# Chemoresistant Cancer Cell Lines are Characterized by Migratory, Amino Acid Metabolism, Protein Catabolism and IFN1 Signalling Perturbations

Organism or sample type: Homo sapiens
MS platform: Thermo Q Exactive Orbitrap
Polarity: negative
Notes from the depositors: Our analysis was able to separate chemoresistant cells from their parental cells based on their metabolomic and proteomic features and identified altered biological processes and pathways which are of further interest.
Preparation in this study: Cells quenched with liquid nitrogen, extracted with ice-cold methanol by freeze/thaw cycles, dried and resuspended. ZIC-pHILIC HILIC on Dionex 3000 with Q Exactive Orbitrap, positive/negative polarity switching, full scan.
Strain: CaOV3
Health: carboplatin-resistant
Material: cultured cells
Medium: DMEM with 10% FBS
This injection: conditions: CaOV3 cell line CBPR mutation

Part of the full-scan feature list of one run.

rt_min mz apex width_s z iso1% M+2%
14.38 678.871 6.6e5 7 - - -
14.38 502.876 6.1e5 14 - - -
14.39 152.044 4.4e6 12 - - -
14.39 131.035 2.5e6 15 - - -
14.39 521.899 2.2e6 13 - - -
14.39 381.983 2.1e6 10 - - -
14.39 406.917 2.0e6 13 - - -
14.39 693.790 1.8e6 15 - - -
14.39 531.937 1.7e6 13 - - -
14.39 418.900 1.3e6 16 - - -
14.39 711.846 1.2e6 13 - - -
14.39 236.026 1.1e6 12 - - -
14.39 403.965 1.1e6 11 - - -
14.39 438.908 1.0e6 14 - - -
14.39 320.008 8.9e5 12 - - -
14.39 461.884 7.9e5 24 - - -
14.39 310.126 7.5e5 9 - - -
14.39 447.403 6.6e5 9 - - -
14.39 429.890 6.0e5 8 - - -
14.41 221.800 4.0e6 14 - - -
14.41 447.954 3.1e6 10 - - -
14.41 700.854 1.5e6 11 - - -
14.41 176.044 1.5e6 13 - - -
14.41 328.984 1.4e6 13 - - -
14.41 332.917 1.4e6 16 - - -
14.41 426.926 1.3e6 16 - - -
14.41 377.864 8.2e5 30 - - -
14.41 468.854 7.6e5 20 - - -
14.41 615.918 6.6e5 9 - - -
14.41 364.925 6.3e5 9 - - -
14.41 125.024 6.2e5 5 - - -
14.41 294.937 6.1e5 7 - - -
14.42 183.984 4.1e6 77 - - -
14.42 330.963 3.0e6 16 - - -
14.42 343.879 2.7e6 25 - - -
14.42 127.897 2.5e6 18 - - -
14.42 474.966 2.0e6 14 - - -
14.42 292.924 1.9e6 19 - - -
14.42 307.002 1.9e6 16 - - -
14.42 552.900 1.7e6 6 - - -
14.42 1004.784 1.6e6 12 - - -
14.42 468.917 1.6e6 14 - - -
14.42 130.051 1.5e6 24 - - -
14.42 496.948 1.3e6 16 - - -
14.42 407.906 1.3e6 14 - - -
14.42 569.940 1.2e6 10 - - -
14.42 263.038 1.2e6 18 - - -
14.42 470.870 1.2e6 14 - - -
14.42 310.935 1.1e6 15 - - -
14.42 731.856 1.1e6 9 - - -
14.42 498.928 1.1e6 15 - - -
14.42 627.864 1.0e6 20 - - -
14.42 223.046 1.0e6 16 - - -
14.42 439.902 1.0e6 32 - - -
14.42 296.921 9.7e5 34 - - -
14.42 499.918 9.6e5 12 - - -
14.42 206.988 9.6e5 17 - - -
14.42 322.001 9.5e5 11 - - -
14.42 611.931 8.8e5 13 - - -
14.42 460.889 8.4e5 15 - - -
14.42 859.797 8.3e5 15 - - -
14.42 449.898 7.9e5 10 - - -
14.42 139.994 7.9e5 6 - - -
14.42 695.913 7.5e5 9 - - -
14.42 308.982 7.1e5 15 - - -
14.42 458.908 6.8e5 9 - - -
14.42 171.027 6.8e5 10 - - -
14.42 210.038 6.6e5 11 - - -
14.42 341.438 6.5e5 11 - - -
14.42 334.125 6.3e5 7 - - -
14.44 311.930 4.6e6 54 - - -
14.44 376.906 4.5e6 15 - - -
14.44 377.901 3.4e6 42 - - -
14.44 142.996 2.1e6 19 - - -
14.44 437.917 2.1e6 17 - - -
14.44 352.945 2.0e6 15 - - -
14.44 558.949 1.8e6 11 - - -
14.44 354.924 1.8e6 15 - - -
14.44 390.984 1.7e6 16 - - -
14.44 510.908 1.4e6 15 - - -
14.44 430.878 1.3e6 16 - - -
14.44 224.999 1.2e6 12 - - -
14.44 396.915 1.2e6 13 - - -
14.44 482.873 1.1e6 40 - - -
14.44 418.856 1.1e6 15 - - -
14.44 412.966 1.0e6 12 - - -
14.44 188.021 9.5e5 7 - - -
14.44 387.972 9.3e5 15 - - -
14.44 384.935 9.2e5 14 - - -
14.44 542.892 9.0e5 15 - - -
14.44 516.958 8.5e5 10 - - -
14.44 622.922 8.2e5 8 - - -
14.44 269.088 8.2e5 12 - - -
14.44 686.894 8.1e5 12 - - -
14.44 270.942 7.8e5 12 - - -
14.44 775.806 7.5e5 12 - - -
14.44 361.434 6.4e5 9 - - -
14.44 183.027 6.4e5 16 - - -
14.44 205.009 6.1e5 10 - - -
14.44 544.843 5.8e5 6 - - -
14.45 143.035 4.8e6 19 - - -
14.45 153.017 3.5e6 20 - - -
14.45 414.945 2.6e6 15 - - -
14.45 758.752 1.6e6 20 - - -
14.45 396.860 1.5e6 25 - - -
14.45 436.927 1.4e6 15 - - -
14.45 605.881 1.4e6 17 - - -
14.45 127.001 1.3e6 15 - - -
14.45 127.051 1.2e6 10 - - -
14.45 664.912 1.2e6 11 - - -
14.45 527.948 1.0e6 15 - - -
14.45 642.930 9.8e5 15 - - -
14.45 246.981 9.5e5 22 - - -
14.45 415.935 7.1e5 18 - - -
14.45 360.122 7.0e5 8 - - -
14.47 652.785 3.7e6 25 - - -
14.47 92.928 2.9e6 5 - - -
14.47 290.945 2.2e6 19 - - -
14.47 580.931 1.9e6 11 - - -
14.47 268.963 1.1e6 15 - - -
14.47 485.958 1.1e6 14 - - -
14.47 282.008 1.1e6 16 - - -
14.47 223.020 1.0e6 16 - - -
14.47 258.942 9.3e5 13 - - -
14.47 429.397 7.8e5 16 - - -
14.47 398.888 7.7e5 20 - - -
14.47 653.923 7.3e5 5 - - -
14.47 587.826 7.2e5 15 - - -
14.47 245.002 7.2e5 9 - - -
14.47 513.829 6.8e5 10 - - -
14.47 288.992 5.8e5 8 - - -
14.48 125.993 2.1e6 15 - - -
14.48 149.045 1.9e6 18 - - -
14.48 218.950 1.6e6 16 - - -
14.48 369.002 1.1e6 15 - - -
14.48 87.009 9.9e5 26 - - -
14.48 285.020 9.8e5 9 - - -
14.48 365.915 7.6e5 13 - - -
14.48 600.939 6.7e5 7 - - -
14.50 359.119 4.1e6 15 - - -
14.50 245.028 2.6e6 17 - - -
14.50 324.914 1.3e6 17 - - -
14.50 669.854 1.2e6 16 - - -
14.50 138.860 1.1e6 20 - - -
14.50 392.963 8.1e5 11 - - -
14.50 508.889 6.1e5 8 - - -
14.50 418.405 6.0e5 11 - - -
14.51 157.036 1.7e6 14 - - -
14.51 647.872 1.4e6 21 - - -
14.51 497.946 1.3e6 14 - - -
14.51 520.910 7.9e5 15 - - -
14.53 563.890 2.4e6 24 - - -
14.53 376.414 1.4e6 16 - - -
14.53 200.054 9.0e5 11 - - -
14.53 407.415 6.8e5 15 - - -
14.53 307.997 6.3e5 12 - - -
14.53 881.782 5.9e5 13 - - -
14.55 224.015 3.1e6 14 - - -
14.55 140.033 2.7e6 15 - - -
14.55 399.881 6.1e5 8 - - -
14.56 285.990 4.9e6 14 - - -
14.56 435.943 3.3e6 14 - - -
14.56 409.919 1.2e6 14 - - -
14.56 860.700 1.0e6 27 - - -
14.56 625.889 8.3e5 12 - - -
14.56 493.902 7.5e5 9 - - -
14.56 449.911 6.8e5 7 - - -
14.56 471.920 6.2e5 5 - - -
14.56 581.926 6.0e5 6 - - -
14.58 457.925 4.3e6 16 - - -
14.58 329.979 2.6e6 14 - - -
14.58 541.907 2.5e6 14 - - -
14.58 413.961 2.1e6 15 - - -
14.58 519.926 1.7e6 13 - - -
14.58 259.091 1.2e6 10 - - -
14.58 387.938 8.9e5 13 - - -
14.58 146.983 8.3e5 7 - - -
14.58 142.012 7.9e5 9 - - -
14.58 305.953 6.4e5 12 - - -
14.59 391.953 2.6e6 13 - - -
14.59 303.955 2.2e6 12 - - -
14.59 237.984 1.7e6 12 - - -
14.59 545.391 8.3e5 8 - - -
14.59 555.811 6.7e5 17 - - -
14.59 623.968 6.0e5 9 - - -
14.59 223.031 5.8e5 7 - - -
14.59 389.972 5.7e5 5 - - -
14.61 344.454 1.6e6 10 - - -
14.61 542.809 1.3e6 24 - - -
14.61 534.400 9.4e5 12 - - -
14.61 199.988 8.0e5 14 - - -
14.61 253.914 7.1e5 9 - - -
14.61 239.981 6.1e5 7 - - -
14.62 477.987 3.7e6 14 - - -
14.62 583.951 2.4e6 13 - - -
14.62 178.006 2.1e6 12 - - -
14.62 375.454 1.7e6 12 - - -
14.62 143.991 1.1e6 70 - - -
14.62 416.860 9.3e5 30 - - -
14.62 510.397 8.1e5 11 - - -
